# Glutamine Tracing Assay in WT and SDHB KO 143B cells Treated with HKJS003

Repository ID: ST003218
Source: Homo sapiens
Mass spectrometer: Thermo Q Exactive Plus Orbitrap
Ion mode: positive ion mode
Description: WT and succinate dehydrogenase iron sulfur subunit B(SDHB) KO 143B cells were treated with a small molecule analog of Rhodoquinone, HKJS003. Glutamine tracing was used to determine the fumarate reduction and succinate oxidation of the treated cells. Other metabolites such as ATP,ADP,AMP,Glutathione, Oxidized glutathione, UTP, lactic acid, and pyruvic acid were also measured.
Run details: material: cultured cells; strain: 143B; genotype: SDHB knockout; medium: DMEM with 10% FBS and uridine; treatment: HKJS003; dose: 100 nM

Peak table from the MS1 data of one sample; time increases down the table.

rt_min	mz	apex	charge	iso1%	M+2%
5.95	208.133	4.0e4	-	-	-
5.95	205.082	3.7e4	-	-	-
5.95	254.081	3.5e4	-	-	-
5.97	227.064	1.2e5	-	-	-
5.97	250.156	8.4e4	-	-	-
5.97	302.121	8.4e4	-	-	-
5.97	275.102	7.0e4	-	-	-
5.97	186.149	6.3e4	-	-	-
5.97	172.170	4.3e4	-	-	-
6.00	83.061	5.1e5	-	-	-
6.00	192.024	3.2e5	-	-	-
6.00	234.015	7.4e4	-	-	-
6.00	89.071	5.5e4	-	-	-
6.00	207.998	4.9e4	-	-	-
6.00	208.118	3.9e4	-	-	-
6.00	255.126	3.8e4	-	-	-
6.00	115.070	3.2e4	-	-	-
6.02	100.051	6.1e4	-	-	-
6.02	131.086	5.9e4	-	-	-
6.02	405.200	5.2e4	-	-	-
6.02	601.335	4.9e4	-	-	-
6.02	148.061	3.2e4	-	-	-
6.05	121.040	1.3e5	-	-	-
6.05	93.045	4.5e4	-	-	-
6.05	103.087	3.8e4	-	-	-
6.05	105.063	3.3e4	-	-	-
6.07	194.031	1.1e5	-	-	-
6.07	173.165	1.1e5	-	-	-
6.07	119.016	6.9e4	-	-	-
6.07	124.044	4.5e4	-	-	-
6.07	167.082	4.0e4	-	-	-
6.07	234.185	3.6e4	-	-	-
6.07	365.207	3.3e4	-	-	-
6.07	114.055	2.8e4	-	-	-
6.07	314.269	2.7e4	-	-	-
6.10	100.113	5.9e5	-	-	-
6.10	138.055	4.0e5	1	7	-
6.10	70.066	3.0e5	-	-	-
6.10	178.086	2.0e5	-	-	-
6.10	237.087	1.1e5	-	-	-
